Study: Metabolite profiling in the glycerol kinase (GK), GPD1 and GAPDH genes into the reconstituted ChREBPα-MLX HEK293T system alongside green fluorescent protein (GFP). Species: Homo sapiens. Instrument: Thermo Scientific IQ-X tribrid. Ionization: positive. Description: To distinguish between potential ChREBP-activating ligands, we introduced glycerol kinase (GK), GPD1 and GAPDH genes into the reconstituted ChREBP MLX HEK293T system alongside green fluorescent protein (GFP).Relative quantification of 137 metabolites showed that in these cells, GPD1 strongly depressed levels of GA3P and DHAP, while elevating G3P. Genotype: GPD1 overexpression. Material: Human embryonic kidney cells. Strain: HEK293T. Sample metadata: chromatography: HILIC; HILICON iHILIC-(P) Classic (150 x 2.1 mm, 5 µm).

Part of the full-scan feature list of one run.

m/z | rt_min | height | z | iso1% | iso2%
349.118 | 6.69 | 4.6e7 | 1 | 13 | 4
144.102 | 6.69 | 1.1e7 | 1 | 6 | 11
104.071 | 6.71 | 6.4e6 | 1 | 5 | -
129.066 | 6.71 | 3.7e6 | 1 | 5 | -
293.064 | 6.71 | 1.1e6 | - | - | -
322.107 | 6.71 | 8.4e5 | 1 | 13 | -
118.123 | 6.77 | 1.6e6 | - | - | -
118.086 | 6.79 | 3.2e7 | 1 | 6 | -
175.108 | 6.79 | 9.3e6 | 1 | 7 | -
100.076 | 6.79 | 3.0e6 | 1 | 5 | -
87.044 | 6.79 | 1.8e6 | 1 | 4 | -
148.097 | 6.79 | 1.6e6 | 1 | 6 | -
132.066 | 6.79 | 1.1e6 | - | - | -
213.064 | 6.79 | 9.0e5 | 1 | 9 | -
117.066 | 6.84 | 3.0e7 | 1 | 5 | -
189.087 | 6.84 | 2.6e7 | 1 | 8 | 1
228.100 | 6.84 | 2.1e7 | 1 | 7 | -
176.092 | 6.84 | 7.4e6 | 1 | 6 | -
151.054 | 6.84 | 3.9e6 | 1 | 6 | 4
118.123 | 6.84 | 3.1e6 | 1 | 6 | -
229.119 | 6.84 | 2.7e6 | 1 | 13 | -
131.082 | 6.84 | 2.6e6 | 1 | 7 | -
284.080 | 6.84 | 2.5e6 | 1 | 8 | 5
156.102 | 6.84 | 2.4e6 | 1 | 9 | -
295.096 | 6.84 | 2.0e6 | 1 | 7 | 3
171.113 | 6.84 | 1.7e6 | 1 | 10 | -
102.128 | 6.84 | 1.2e6 | 1 | 6 | -
208.064 | 6.84 | 8.8e5 | - | - | -
385.220 | 6.84 | 8.4e5 | 1 | 18 | -
227.103 | 6.84 | 8.1e5 | - | - | -
233.113 | 6.84 | 7.7e5 | 1 | 6 | -
231.098 | 6.84 | 7.5e5 | 1 | 9 | -
90.055 | 6.87 | 1.9e6 | - | - | -
126.022 | 6.92 | 5.2e7 | 1 | 0 | 5
251.037 | 6.92 | 1.3e7 | 1 | 3 | 8
501.067 | 6.92 | 3.1e6 | 1 | 12 | 18
626.081 | 6.92 | 1.9e6 | 1 | 18 | 25
376.052 | 6.92 | 1.4e6 | - | - | -
127.025 | 6.92 | 1.1e6 | - | - | -
108.011 | 6.92 | 9.4e5 | - | - | -
143.049 | 6.92 | 7.6e5 | - | - | -
102.055 | 6.94 | 1.5e7 | - | - | -
74.060 | 6.94 | 9.1e6 | - | - | -
245.080 | 6.97 | 3.0e6 | 1 | 7 | 4
495.110 | 6.97 | 2.6e6 | 1 | 15 | 12
620.125 | 6.97 | 1.3e6 | 1 | 16 | 20
745.139 | 6.97 | 9.4e5 | 1 | 21 | 28
120.066 | 7.02 | 1.3e8 | 1 | 0 | 1
102.055 | 7.02 | 3.3e7 | 1 | 0 | -
74.060 | 7.02 | 2.0e7 | 1 | 4 | -
121.069 | 7.02 | 6.6e6 | 1 | 1 | 1
103.058 | 7.02 | 1.4e6 | 1 | 8 | -
84.044 | 7.02 | 1.1e6 | 1 | 5 | -
212.095 | 7.04 | 7.4e6 | 1 | 7 | 4
385.129 | 7.04 | 2.9e6 | 1 | 13 | 3
252.108 | 7.04 | 1.4e6 | 1 | 9 | -
234.097 | 7.04 | 9.1e5 | 1 | 10 | -
146.081 | 7.04 | 9.0e5 | 1 | 7 | -
188.103 | 7.07 | 1.1e7 | 1 | 8 | 2
318.130 | 7.09 | 1.2e6 | 1 | 15 | -
343.235 | 7.12 | 3.3e6 | 1 | 17 | 2
250.051 | 7.12 | 1.1e6 | 1 | 9 | 10
172.121 | 7.14 | 1.3e6 | 2 | 21 | -
309.130 | 7.17 | 9.4e6 | 1 | 12 | 2
272.080 | 7.17 | 7.4e5 | 1 | 8 | -
347.086 | 7.19 | 1.5e6 | 1 | 11 | 6
208.014 | 7.19 | 1.0e6 | - | - | -
339.109 | 7.22 | 2.8e6 | 1 | 8 | -
86.060 | 7.22 | 2.0e6 | - | - | -
90.055 | 7.22 | 1.5e6 | - | - | -
72.081 | 7.22 | 1.3e6 | - | - | -
132.066 | 7.24 | 3.8e7 | 1 | 6 | -
170.058 | 7.24 | 3.2e7 | 1 | 4 | 1
238.092 | 7.24 | 7.5e5 | - | - | -
156.077 | 7.29 | 1.5e8 | 1 | 7 | -
110.071 | 7.29 | 8.3e6 | 1 | 5 | -
325.128 | 7.29 | 3.4e6 | - | - | -
138.066 | 7.29 | 2.3e6 | - | - | -
118.086 | 7.29 | 2.0e6 | 1 | 7 | -
157.074 | 7.29 | 1.4e6 | - | - | -
251.124 | 7.29 | 8.5e5 | - | - | -
90.055 | 7.32 | 1.3e8 | 1 | 4 | -
288.075 | 7.32 | 1.0e7 | 1 | 8 | 4
132.084 | 7.32 | 3.0e6 | - | - | -
301.127 | 7.32 | 2.3e6 | - | - | -
247.140 | 7.32 | 1.2e6 | - | - | -
377.123 | 7.32 | 9.1e5 | - | - | -
666.133 | 7.34 | 4.7e6 | 1 | 21 | 6
132.070 | 7.34 | 1.5e6 | - | - | -
90.058 | 7.36 | 1.0e6 | - | - | -
132.077 | 7.39 | 3.9e8 | 1 | 0 | 1
263.146 | 7.39 | 2.4e7 | 1 | 8 | 1
133.080 | 7.39 | 1.9e7 | 1 | 1 | -
133.074 | 7.39 | 4.6e6 | 1 | 4 | -
110.027 | 7.44 | 1.5e7 | 1 | 2 | 5
389.180 | 7.44 | 9.3e6 | 1 | 12 | 2
515.213 | 7.44 | 2.4e6 | 1 | 17 | -
296.066 | 7.44 | 8.9e5 | - | - | -
258.110 | 7.46 | 1.3e8 | 1 | 9 | 1
104.107 | 7.46 | 2.2e6 | - | - | -
92.016 | 7.46 | 1.2e6 | - | - | -
110.027 | 7.48 | 1.3e7 | 1 | 2 | 5
348.071 | 7.48 | 2.1e6 | 1 | 12 | -
362.084 | 7.48 | 9.1e5 | - | - | -
284.107 | 7.48 | 7.8e5 | - | - | -
129.066 | 7.53 | 7.1e7 | 1 | 5 | -
83.060 | 7.53 | 3.7e6 | - | - | -
308.091 | 7.56 | 2.0e8 | 1 | 10 | 4
615.176 | 7.56 | 6.5e6 | 1 | 25 | 12
179.049 | 7.56 | 3.4e6 | - | - | -
114.066 | 7.56 | 2.6e6 | - | - | -
233.059 | 7.56 | 1.0e6 | - | - | -
77.022 | 7.56 | 8.9e5 | - | - | -
77.024 | 7.56 | 8.1e5 | - | - | -
102.055 | 7.58 | 8.9e6 | - | - | -
101.071 | 7.58 | 5.3e6 | 1 | 5 | -
147.069 | 7.58 | 2.3e6 | - | - | -
330.073 | 7.58 | 1.0e6 | - | - | -
147.077 | 7.63 | 6.5e8 | 1 | 6 | 1
130.050 | 7.63 | 3.2e8 | 1 | 6 | 1
84.044 | 7.63 | 3.4e7 | 1 | 4 | -
101.071 | 7.63 | 1.0e7 | 1 | 3 | -
133.061 | 7.63 | 9.1e6 | - | - | -
114.066 | 7.63 | 3.7e6 | - | - | -
346.048 | 7.63 | 3.4e6 | - | - | -
131.047 | 7.63 | 1.3e6 | - | - | -
87.055 | 7.63 | 1.0e6 | - | - | -
148.061 | 7.65 | 2.7e8 | 1 | 6 | 1
236.150 | 7.65 | 2.1e6 | - | - | -
304.114 | 7.65 | 1.5e6 | - | - | -
132.102 | 7.65 | 1.2e6 | - | - | -
263.087 | 7.65 | 1.0e6 | - | - | -
171.149 | 7.65 | 8.9e5 | - | - | -
268.104 | 7.65 | 8.2e5 | - | - | -
85.028 | 7.65 | 8.0e5 | - | - | -
149.058 | 7.65 | 7.4e5 | - | - | -
194.048 | 7.68 | 5.8e6 | - | - | -
73.790 | 7.68 | 1.5e6 | - | - | -
664.117 | 7.70 | 7.3e7 | 1 | 25 | 6
73.791 | 7.70 | 1.6e6 | - | - | -
120.066 | 7.72 | 6.7e6 | - | - | -
146.093 | 7.72 | 6.0e6 | - | - | -
170.058 | 7.72 | 1.3e6 | - | - | -
542.069 | 7.72 | 8.3e5 | - | - | -
332.562 | 7.72 | 8.1e5 | - | - | -
90.055 | 7.75 | 1.8e7 | 1 | 0 | 1
123.055 | 7.75 | 8.6e6 | 1 | 6 | -
132.077 | 7.82 | 5.2e7 | - | - | -
90.055 | 7.82 | 3.2e7 | 1 | 0 | -
86.060 | 7.82 | 7.6e6 | 1 | 8 | -
134.045 | 7.82 | 6.1e6 | 1 | 4 | -
91.058 | 7.82 | 1.2e6 | 1 | 13 | -
87.044 | 7.85 | 2.1e7 | 1 | 5 | -
117.066 | 7.85 | 2.6e6 | 1 | 4 | -
470.145 | 7.85 | 7.4e5 | 1 | 19 | -
104.071 | 7.87 | 8.4e7 | 1 | 5 | -
86.060 | 7.87 | 1.4e7 | 1 | 4 | -
245.114 | 7.87 | 6.3e6 | 1 | 12 | 1
162.076 | 7.87 | 4.7e6 | 1 | 7 | -
114.066 | 7.87 | 3.4e6 | - | - | -
117.066 | 7.87 | 2.2e6 | 1 | 4 | -
274.069 | 7.87 | 1.4e6 | 1 | 11 | -
310.114 | 7.87 | 7.6e5 | - | - | -
87.044 | 7.90 | 2.5e7 | 1 | 5 | -
228.100 | 7.90 | 1.3e7 | 1 | 8 | -
212.095 | 7.90 | 6.0e6 | 1 | 8 | 4
76.039 | 7.90 | 5.0e6 | 1 | 2 | -
106.050 | 7.90 | 4.3e6 | 1 | 4 | -
323.146 | 7.90 | 2.0e6 | 1 | 15 | -
285.120 | 7.90 | 9.7e5 | - | - | -
156.042 | 7.92 | 4.6e6 | 1 | 3 | -
76.039 | 7.92 | 4.0e6 | 1 | 3 | -
768.123 | 7.92 | 1.4e6 | 1 | 28 | -
266.124 | 7.92 | 7.7e5 | - | - | -
118.086 | 7.95 | 3.6e6 | 1 | 4 | -
192.033 | 7.95 | 1.8e6 | - | - | -
339.109 | 7.97 | 2.9e6 | 1 | 8 | -
262.051 | 8.00 | 3.5e6 | 1 | 4 | 3
222.029 | 8.00 | 1.6e6 | 1 | 7 | 8
367.140 | 8.02 | 5.4e7 | 1 | 11 | 2
550.206 | 8.02 | 3.5e6 | 1 | 16 | -
114.066 | 8.02 | 2.0e6 | - | - | -
184.073 | 8.05 | 2.9e8 | 1 | 6 | 1
216.063 | 8.05 | 1.4e7 | 1 | 6 | 1
399.130 | 8.05 | 2.0e6 | 1 | 9 | -
198.053 | 8.05 | 1.8e6 | 1 | 6 | -
86.096 | 8.05 | 8.9e5 | 1 | 6 | -
185.071 | 8.05 | 8.3e5 | - | - | -
98.984 | 8.07 | 1.8e6 | - | - | -
309.130 | 8.09 | 7.7e5 | 1 | 19 | -
173.021 | 8.12 | 1.7e7 | 1 | 3 | 1
98.984 | 8.12 | 4.5e6 | - | - | -
345.035 | 8.12 | 3.5e6 | 1 | 7 | -
364.073 | 8.12 | 1.0e6 | 1 | 10 | -
356.087 | 8.12 | 8.7e5 | 1 | 9 | -
361.183 | 8.14 | 1.7e6 | 1 | 13 | -
227.114 | 8.14 | 8.1e5 | 1 | 10 | -
353.021 | 8.14 | 7.9e5 | - | - | -
148.061 | 8.17 | 1.4e6 | 1 | 6 | -
258.110 | 8.19 | 3.7e6 | 1 | 9 | 1
147.077 | 8.19 | 3.0e6 | - | - | -
90.055 | 8.19 | 2.1e6 | - | - | -
130.050 | 8.19 | 1.3e6 | 1 | 6 | -
176.103 | 8.22 | 5.9e6 | 1 | 6 | -
159.077 | 8.22 | 2.9e6 | 1 | 6 | -
260.053 | 8.24 | 1.2e6 | 1 | 6 | -
608.090 | 8.32 | 1.7e7 | 1 | 21 | 5
204.087 | 8.32 | 1.6e7 | 1 | 9 | 1
186.077 | 8.32 | 6.3e6 | 1 | 7 | 1
138.055 | 8.32 | 3.6e6 | 1 | 8 | -
168.066 | 8.32 | 1.8e6 | 1 | 9 | -
405.011 | 8.32 | 1.4e6 | 1 | 10 | -
144.066 | 8.32 | 1.3e6 | 1 | 6 | -
819.126 | 8.34 | 4.2e6 | 1 | 25 | 8
616.047 | 8.34 | 9.8e5 | 1 | 20 | 6
212.043 | 8.39 | 1.1e8 | 1 | 5 | 1
423.080 | 8.39 | 1.7e7 | 1 | 9 | 2
634.116 | 8.39 | 3.3e6 | 1 | 16 | 4
194.033 | 8.39 | 1.4e6 | - | - | -
395.110 | 8.39 | 1.4e6 | 1 | 10 | -
213.041 | 8.39 | 1.1e6 | - | - | -
845.151 | 8.39 | 9.6e5 | 1 | 21 | -
114.066 | 8.44 | 1.3e7 | 1 | 4 | -
239.032 | 8.44 | 8.8e5 | 1 | 10 | -
132.077 | 8.46 | 2.4e7 | 1 | 4 | 1
324.060 | 8.49 | 1.5e6 | 1 | 10 | -
615.155 | 8.49 | 8.4e5 | 1 | 25 | 5
98.984 | 8.57 | 8.1e5 | - | - | -
335.075 | 8.61 | 2.2e6 | 1 | 10 | 2
428.038 | 8.64 | 1.7e7 | 1 | 11 | 3
136.062 | 8.64 | 1.1e6 | 1 | 4 | -
209.059 | 8.64 | 8.6e5 | 1 | 7 | 5
205.082 | 8.71 | 1.5e6 | 1 | 8 | -
263.124 | 8.71 | 9.5e5 | 1 | 11 | -
248.077 | 8.79 | 1.4e7 | 1 | 10 | 2
202.071 | 8.79 | 8.9e5 | 1 | 10 | -
228.100 | 8.82 | 1.5e7 | - | - | -
116.071 | 8.82 | 4.0e6 | - | - | -
298.097 | 8.82 | 1.1e6 | 1 | 13 | 4
243.027 | 8.82 | 1.1e6 | 1 | 6 | -
385.128 | 8.82 | 9.9e5 | 1 | 14 | -
277.103 | 8.82 | 9.2e5 | - | - | -
191.067 | 8.87 | 1.3e6 | 1 | 6 | -
223.075 | 8.92 | 5.9e7 | 1 | 8 | 5
399.145 | 8.92 | 8.9e6 | 1 | 17 | 4
134.027 | 8.92 | 2.8e6 | 1 | 4 | 4
156.077 | 8.92 | 7.6e5 | 1 | 7 | -
261.031 | 8.95 | 1.2e6 | 1 | 6 | 8
160.043 | 8.95 | 8.0e5 | 1 | 8 | 4
90.055 | 9.00 | 1.2e6 | - | - | -
243.074 | 9.00 | 7.5e5 | 1 | 6 | -
405.011 | 9.07 | 3.5e6 | 1 | 10 | 3
584.090 | 9.07 | 1.3e6 | 1 | 18 | 5
104.071 | 9.20 | 1.3e6 | 1 | 4 | -
405.011 | 9.34 | 1.3e6 | 1 | 10 | -
422.037 | 9.34 | 1.2e6 | 1 | 10 | -
229.103 | 9.34 | 1.1e6 | 1 | 13 | -
348.141 | 9.34 | 7.5e5 | 1 | 14 | -
243.074 | 9.39 | 9.9e5 | 1 | 7 | -
277.104 | 9.41 | 1.3e6 | 1 | 10 | -
104.107 | 9.46 | 2.1e7 | - | - | -
508.004 | 9.46 | 1.3e7 | 1 | 12 | 3
529.973 | 9.46 | 1.1e7 | 1 | 24 | 16
571.000 | 9.46 | 2.6e6 | 1 | 29 | 17
123.040 | 9.46 | 9.7e5 | 1 | 4 | 14
136.062 | 9.54 | 1.7e6 | 1 | 6 | -
104.107 | 9.56 | 5.0e7 | 1 | 6 | -
305.098 | 9.56 | 6.3e6 | 1 | 11 | 2
148.061 | 9.56 | 3.7e6 | 1 | 5 | -
343.054 | 9.56 | 1.3e6 | 1 | 13 | -
238.038 | 9.59 | 9.4e5 | 1 | 8 | 4
104.107 | 9.64 | 2.3e7 | - | - | -
212.096 | 9.66 | 4.8e6 | 1 | 7 | 4
228.100 | 9.72 | 1.2e7 | 1 | 7 | 1
132.077 | 9.77 | 3.6e6 | 1 | 5 | -
277.104 | 9.77 | 1.1e6 | 1 | 10 | -
263.088 | 9.85 | 3.8e6 | 1 | 9 | -
249.072 | 9.85 | 1.8e6 | 1 | 8 | -
245.077 | 9.85 | 1.8e6 | 1 | 9 | -
242.642 | 9.87 | 1.2e7 | 2 | 25 | -
613.161 | 9.87 | 7.2e6 | 1 | 25 | 11
484.278 | 9.87 | 1.0e6 | 1 | 24 | 5
706.085 | 9.87 | 8.2e5 | - | - | -
617.950 | 9.87 | 7.8e5 | - | - | -
706.228 | 9.87 | 7.8e5 | - | - | -
104.071 | 9.95 | 1.2e6 | 1 | 4 | -
256.031 | 9.97 | 3.9e6 | 1 | 16 | 13
274.041 | 9.97 | 1.0e6 | 1 | 15 | 12
171.113 | 9.97 | 9.3e5 | 1 | 8 | -
230.991 | 9.97 | 7.7e5 | 1 | 7 | 7
265.112 | 10.05 | 7.1e6 | 1 | 12 | 4
122.071 | 10.05 | 1.2e6 | 1 | 6 | -
132.077 | 10.08 | 9.4e6 | 1 | 4 | -
147.077 | 10.08 | 3.2e6 | 1 | 5 | -
130.050 | 10.08 | 1.3e6 | 1 | 4 | -
258.111 | 10.08 | 9.5e5 | 1 | 9 | -
148.061 | 10.08 | 8.2e5 | 1 | 5 | -
90.055 | 10.08 | 7.6e5 | - | - | -
484.977 | 10.15 | 2.9e6 | 1 | 10 | 4
506.946 | 10.15 | 1.9e6 | 1 | 23 | 15
502.003 | 10.15 | 1.5e6 | 1 | 11 | 4
524.957 | 10.15 | 9.3e5 | 1 | 20 | 15
444.033 | 10.18 | 1.1e6 | 1 | 11 | 3
104.107 | 10.28 | 3.7e6 | 1 | 5 | -
205.155 | 10.28 | 8.9e5 | 1 | 8 | -
260.197 | 10.31 | 1.9e6 | 1 | 12 | -
250.038 | 10.49 | 3.7e6 | 1 | 8 | 4
483.993 | 10.49 | 1.8e6 | 1 | 10 | 3
505.962 | 10.49 | 1.0e6 | 1 | 22 | 15
466.114 | 10.60 | 8.0e5 | 1 | 18 | 3
175.144 | 10.71 | 2.7e6 | 1 | 8 | -
206.152 | 10.84 | 5.8e6 | 2 | 23 | -
523.999 | 10.94 | 1.8e6 | 1 | 13 | 4
132.077 | 11.00 | 3.2e6 | - | - | -
203.151 | 11.08 | 1.5e7 | 1 | 9 | 2
189.160 | 11.42 | 9.0e6 | 1 | 10 | -
298.188 | 11.45 | 1.0e6 | 1 | 13 | 1
133.097 | 11.55 | 3.4e6 | 1 | 5 | -
228.100 | 11.60 | 8.1e6 | 1 | 7 | 1
322.078 | 11.63 | 1.7e7 | 1 | 12 | 2
360.034 | 11.63 | 7.0e6 | 1 | 12 | 6
369.251 | 11.63 | 4.9e6 | 1 | 20 | 2
344.060 | 11.63 | 2.2e6 | 1 | 14 | 2
304.067 | 11.63 | 1.9e6 | 1 | 13 | 3
367.136 | 11.63 | 7.5e5 | 1 | 14 | 2
185.129 | 11.65 | 1.7e6 | 2 | 18 | -
132.077 | 11.68 | 2.1e6 | - | - | -
357.250 | 11.71 | 1.9e6 | 1 | 18 | 2
179.129 | 11.73 | 8.3e5 | 2 | 16 | -
189.135 | 11.95 | 1.2e6 | 1 | 7 | -
243.158 | 11.97 | 3.3e6 | 2 | 25 | -
161.129 | 11.97 | 2.9e6 | 1 | 7 | -
132.077 | 12.32 | 7.5e5 | - | - | -
257.933 | 12.37 | 1.3e6 | - | - | -
246.182 | 12.45 | 4.3e6 | 1 | 11 | 1
84.081 | 12.45 | 9.8e5 | - | - | -
147.113 | 12.61 | 2.8e7 | 1 | 7 | -
130.086 | 12.61 | 1.1e7 | 1 | 7 | -
84.081 | 12.61 | 5.4e6 | 1 | 6 | -
102.091 | 12.61 | 1.1e6 | 1 | 6 | -
228.100 | 12.64 | 8.2e6 | 1 | 7 | 1
212.096 | 12.64 | 4.1e6 | 1 | 7 | 4
128.071 | 12.64 | 9.7e5 | 1 | 7 | 8
84.081 | 12.69 | 3.8e6 | - | - | -
147.113 | 12.74 | 9.7e6 | - | - | -
114.067 | 12.77 | 2.1e6 | - | - | -
116.071 | 12.77 | 1.4e6 | - | - | -
118.087 | 12.77 | 1.2e6 | - | - | -
175.119 | 12.98 | 1.4e7 | 1 | 7 | -
130.098 | 12.98 | 1.4e6 | 1 | 5 | -
74.097 | 13.22 | 8.7e5 | - | - | -
189.135 | 13.27 | 1.4e6 | 1 | 7 | -
132.077 | 13.38 | 7.6e5 | - | - | -
74.097 | 13.54 | 8.4e5 | - | - | -
74.097 | 13.60 | 9.1e5 | - | - | -
132.077 | 13.84 | 1.3e6 | - | - | -
74.097 | 13.84 | 9.5e5 | 1 | 5 | -
218.187 | 14.05 | 9.5e5 | 1 | 10 | -
132.077 | 14.32 | 1.1e6 | - | - | -
74.097 | 14.38 | 9.1e5 | - | - | -
74.097 | 14.46 | 9.0e5 | - | - | -
74.097 | 14.57 | 9.0e5 | - | - | -
74.097 | 14.67 | 8.8e5 | - | - | -
74.097 | 14.73 | 8.0e5 | - | - | -
234.918 | 14.94 | 1.6e7 | 1 | 2 | 1
168.946 | 14.94 | 1.5e7 | 1 | 1 | 1
274.911 | 14.94 | 1.3e7 | 1 | 2 | 1
340.883 | 14.94 | 6.9e6 | 1 | 3 | 2
446.847 | 14.94 | 3.0e6 | 1 | 5 | 3
208.939 | 14.94 | 2.4e6 | 1 | 1 | 1
318.901 | 14.94 | 2.2e6 | 1 | 4 | 2
486.840 | 14.94 | 1.8e6 | 1 | 5 | 3
552.812 | 14.94 | 1.6e6 | 1 | 7 | 3
296.919 | 14.94 | 1.1e6 | 1 | 4 | 2
424.865 | 14.94 | 1.0e6 | 1 | 6 | 2
402.883 | 14.94 | 9.8e5 | 1 | 5 | 3
128.954 | 14.96 | 3.2e7 | 1 | 1 | 1
380.876 | 14.96 | 4.1e6 | 1 | 4 | 3
568.786 | 15.04 | 8.6e5 | 1 | 5 | 8
502.814 | 15.04 | 8.3e5 | 1 | 6 | 9
356.857 | 15.06 | 2.8e6 | 1 | 4 | 7
396.850 | 15.06 | 2.0e6 | 1 | 4 | 7
462.822 | 15.06 | 1.4e6 | 1 | 5 | 7
334.875 | 15.06 | 9.1e5 | 1 | 4 | 7
250.892 | 15.09 | 6.8e6 | 1 | 2 | 6
290.885 | 15.09 | 5.4e6 | 1 | 2 | 6
78.956 | 15.09 | 2.9e6 | - | - | -
224.913 | 15.09 | 9.0e5 | - | - | -
478.795 | 15.09 | 8.7e5 | 1 | 6 | 15
144.928 | 15.11 | 1.8e7 | 1 | 1 | 8
184.920 | 15.11 | 6.7e6 | 1 | 1 | 6
372.831 | 15.11 | 1.7e6 | 1 | 3 | 14
412.824 | 15.11 | 1.3e6 | 1 | 4 | 14
266.866 | 15.14 | 4.8e6 | 1 | 2 | 13
306.859 | 15.14 | 3.1e6 | 1 | 2 | 14
428.798 | 15.14 | 7.5e5 | 1 | 4 | 23
200.894 | 15.17 | 5.1e6 | 1 | 1 | 14
78.956 | 15.17 | 3.2e6 | - | - | -
322.833 | 15.17 | 2.3e6 | 1 | 3 | 21
388.805 | 15.17 | 1.1e6 | 1 | 4 | 20
